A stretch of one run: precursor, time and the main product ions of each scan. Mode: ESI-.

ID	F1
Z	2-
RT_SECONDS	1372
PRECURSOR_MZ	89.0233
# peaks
65.1534 : 1 / 67.8636 : 1 / 67.8718 : 1 / 70.6394 : 1 / 70.7265 : 1 / 71.0125 : 1 /
73.7487 : 1 / 73.7530 : 1 / 73.7654 : 1 / 77.0092 : 1 / 80.3395 : 1 / 87.0075 : 1 /
89.0234 : 100 / 96.2149 : 1
$$$$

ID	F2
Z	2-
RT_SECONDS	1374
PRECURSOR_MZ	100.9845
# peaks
56.9947 : 100 / 60.9921 : 64 / 70.9053 : 5 / 70.9856 : 4 / 70.9956 : 5 / 73.9242 : 5 /
74.0372 : 7 / 77.2034 : 5 / 77.2900 : 4 / 77.2946 : 4 / 77.3282 : 5 / 77.9408 : 6 /
80.6437 : 5 / 86.3598 : 4
$$$$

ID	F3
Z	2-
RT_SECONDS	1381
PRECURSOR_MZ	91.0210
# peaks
59.0125 : 2 / 59.9662 : 10 / 74.9898 : 100 / 75.9611 : 5 / 91.0212 : 15 / 93.0004 : 71
$$$$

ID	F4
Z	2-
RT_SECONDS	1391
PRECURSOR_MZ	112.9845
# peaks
68.9947 : 100 / 112.9846 : 6
$$$$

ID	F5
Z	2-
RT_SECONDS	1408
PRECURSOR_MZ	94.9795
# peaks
76.9690 : 100 / 94.9797 : 39
$$$$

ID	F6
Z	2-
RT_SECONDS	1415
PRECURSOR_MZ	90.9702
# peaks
59.9662 : 10 / 74.9897 : 100 / 75.9611 : 5 / 90.9704 : 12 / 93.0003 : 69
$$$$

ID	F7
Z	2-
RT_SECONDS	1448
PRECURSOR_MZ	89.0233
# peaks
64.1951 : 1 / 68.0635 : 1 / 71.0127 : 3 / 71.0298 : 1 / 73.9009 : 1 / 77.1124 : 1 /
77.3134 : 1 / 77.3196 : 1 / 77.9372 : 1 / 80.7992 : 1 / 87.0073 : 1 / 89.0235 : 100 /
96.2208 : 1 / 107.8716 : 1
$$$$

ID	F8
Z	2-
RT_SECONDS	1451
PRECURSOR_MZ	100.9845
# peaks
56.9947 : 100 / 60.9920 : 52 / 70.6669 : 4 / 70.6711 : 5 / 70.8528 : 5 / 73.7753 : 4 /
76.9172 : 4 / 76.9573 : 5 / 77.0820 : 5 / 77.1520 : 5 / 88.1528 : 4 / 88.1713 : 4 /
92.4264 : 4 / 107.8835 : 4
$$$$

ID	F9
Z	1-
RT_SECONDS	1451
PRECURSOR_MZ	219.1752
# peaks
77.0950 : 1 / 107.8705 : 1 / 133.1223 : 1 / 156.0411 : 1 / 159.0603 : 1 / 203.1422 : 1 /
219.1755 : 100
$$$$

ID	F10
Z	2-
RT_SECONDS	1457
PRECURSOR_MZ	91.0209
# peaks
59.0126 : 3 / 59.9662 : 11 / 74.9897 : 100 / 75.9611 : 6 / 91.0211 : 19 / 93.0003 : 76
$$$$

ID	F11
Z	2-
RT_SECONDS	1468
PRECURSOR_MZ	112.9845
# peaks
68.9947 : 100 / 112.9847 : 6
$$$$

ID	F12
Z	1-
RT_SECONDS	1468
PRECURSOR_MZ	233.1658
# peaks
59.0146 : 1 / 77.9319 : 1 / 120.0810 : 12 / 133.9142 : 1 / 146.0603 : 1 / 156.1882 : 1 /
156.2013 : 1 / 205.1352 : 1 / 215.1546 : 5 / 233.1665 : 100
$$$$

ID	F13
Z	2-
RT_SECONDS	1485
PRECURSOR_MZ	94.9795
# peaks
76.9690 : 100 / 94.9797 : 43
$$$$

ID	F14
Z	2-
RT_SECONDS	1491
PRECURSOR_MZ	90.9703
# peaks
59.9662 : 12 / 74.9897 : 100 / 75.9611 : 5 / 90.9704 : 11 / 93.0004 : 66
$$$$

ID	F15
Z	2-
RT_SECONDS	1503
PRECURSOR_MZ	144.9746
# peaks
54.1259 : 44 / 58.9326 : 43 / 58.9357 : 44 / 71.2118 : 54 / 74.3016 : 55 / 77.9410 : 53 /
84.4527 : 57 / 107.8729 : 47 / 134.0069 : 57 / 156.3070 : 100 / 157.1919 : 44 / 159.0647 : 50
$$$$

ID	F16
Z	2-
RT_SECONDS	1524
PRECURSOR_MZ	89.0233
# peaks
54.1261 : 1 / 70.9708 : 1 / 71.0124 : 4 / 71.0388 : 1 / 71.0649 : 1 / 71.0788 : 1 /
74.0190 : 1 / 74.1587 : 1 / 74.1840 : 1 / 77.3350 : 1 / 77.9400 : 1 / 87.0074 : 2 /
89.0235 : 100 / 96.2238 : 1
$$$$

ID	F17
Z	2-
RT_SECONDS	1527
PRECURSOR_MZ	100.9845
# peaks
56.9947 : 100 / 60.9920 : 57 / 68.2361 : 2 / 71.0702 : 2 / 74.1669 : 2 / 77.4291 : 2 /
86.3664 : 2
$$$$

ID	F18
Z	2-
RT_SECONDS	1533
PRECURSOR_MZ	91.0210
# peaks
59.0125 : 3 / 59.9663 : 11 / 74.9898 : 100 / 75.9612 : 5 / 91.0212 : 17 / 93.0004 : 68
$$$$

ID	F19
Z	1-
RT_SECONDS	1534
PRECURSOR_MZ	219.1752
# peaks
63.0272 : 1 / 71.0126 : 1 / 71.0424 : 1 / 71.0809 : 1 / 73.9953 : 1 / 74.0700 : 1 /
77.9411 : 1 / 107.8799 : 1 / 133.0650 : 1 / 134.0287 : 1 / 219.1756 : 100
$$$$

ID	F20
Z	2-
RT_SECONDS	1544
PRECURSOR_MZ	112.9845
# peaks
68.9947 : 100 / 112.9851 : 6
$$$$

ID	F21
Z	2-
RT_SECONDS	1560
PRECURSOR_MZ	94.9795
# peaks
76.9690 : 100 / 94.9797 : 40
$$$$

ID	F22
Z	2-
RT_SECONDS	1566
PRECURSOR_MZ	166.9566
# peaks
56.9946 : 13 / 59.9842 : 12 / 60.9921 : 29 / 77.9440 : 3 / 86.3666 : 2 / 107.8818 : 3 /
122.9668 : 100 / 134.0971 : 2 / 140.9775 : 22 / 156.3967 : 2 / 156.4107 : 2 / 166.9570 : 44 /
184.7899 : 3 / 184.9668 : 11
$$$$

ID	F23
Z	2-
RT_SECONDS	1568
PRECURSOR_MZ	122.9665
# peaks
54.1277 : 16 / 56.9672 : 14 / 56.9945 : 100 / 59.9839 : 93 / 62.2989 : 18 / 74.3093 : 15 /
77.1182 : 15 / 77.7617 : 17 / 77.9428 : 16 / 88.8759 : 19 / 90.6409 : 14 / 97.0499 : 19 /
112.8345 : 17 / 133.9976 : 24
$$$$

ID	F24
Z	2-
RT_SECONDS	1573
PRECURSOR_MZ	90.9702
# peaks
59.0125 : 2 / 59.9662 : 10 / 74.9897 : 100 / 75.9612 : 5 / 90.9704 : 8 / 93.0004 : 68
$$$$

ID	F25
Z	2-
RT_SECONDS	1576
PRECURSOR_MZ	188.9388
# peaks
56.9947 : 29 / 59.9842 : 25 / 64.4182 : 1 / 68.1132 : 1 / 68.2193 : 1 / 77.4118 : 1 /
77.9481 : 1 / 80.8107 : 1 / 133.9944 : 1 / 156.2945 : 1 / 162.9589 : 4 / 188.9391 : 100 /
206.9286 : 1 / 206.9496 : 20
$$$$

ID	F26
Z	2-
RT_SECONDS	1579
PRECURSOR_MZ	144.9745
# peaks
54.1274 : 12 / 56.9947 : 100 / 65.7266 : 13 / 71.2166 : 15 / 74.2786 : 15 / 74.3848 : 13 /
77.5709 : 14 / 77.6242 : 14 / 77.6554 : 12 / 77.9406 : 13 / 77.9452 : 13 / 81.1470 : 13 /
100.9845 : 17 / 156.3972 : 24
$$$$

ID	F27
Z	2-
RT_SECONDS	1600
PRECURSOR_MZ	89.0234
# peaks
71.0125 : 3 / 71.0817 : 1 / 74.2319 : 1 / 77.3185 : 1 / 77.3864 : 1 / 77.4859 : 1 /
77.4978 : 1 / 77.5377 : 1 / 84.6750 : 1 / 86.3696 : 1 / 87.0075 : 2 / 89.0235 : 100 /
92.9390 : 1 / 96.2320 : 1
$$$$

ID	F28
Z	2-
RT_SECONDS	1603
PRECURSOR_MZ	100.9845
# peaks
56.9947 : 100 / 60.9921 : 56 / 77.9501 : 2
$$$$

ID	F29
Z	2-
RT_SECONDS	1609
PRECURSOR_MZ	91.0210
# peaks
59.0125 : 2 / 59.9662 : 12 / 74.9897 : 100 / 75.9611 : 5 / 91.0211 : 18 / 93.0003 : 71
$$$$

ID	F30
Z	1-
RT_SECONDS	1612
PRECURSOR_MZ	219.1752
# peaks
56.0286 : 1 / 58.9371 : 1 / 71.0924 : 1 / 77.9448 : 1 / 80.9518 : 1 / 81.0060 : 1 /
107.8844 : 1 / 134.0904 : 1 / 176.1752 : 1 / 193.8115 : 1 / 219.1755 : 100
$$$$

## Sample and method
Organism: Homo sapiens
Acquired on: Thermo Q Exactive HF hybrid Orbitrap
This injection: material: feces; clinical group: peanut allergic; allergic infant: Allergic 8 yrs; chromatography: HILIC; SeQuant ZIC-pHILIC (150 x 2.1 mm,5um)
Project: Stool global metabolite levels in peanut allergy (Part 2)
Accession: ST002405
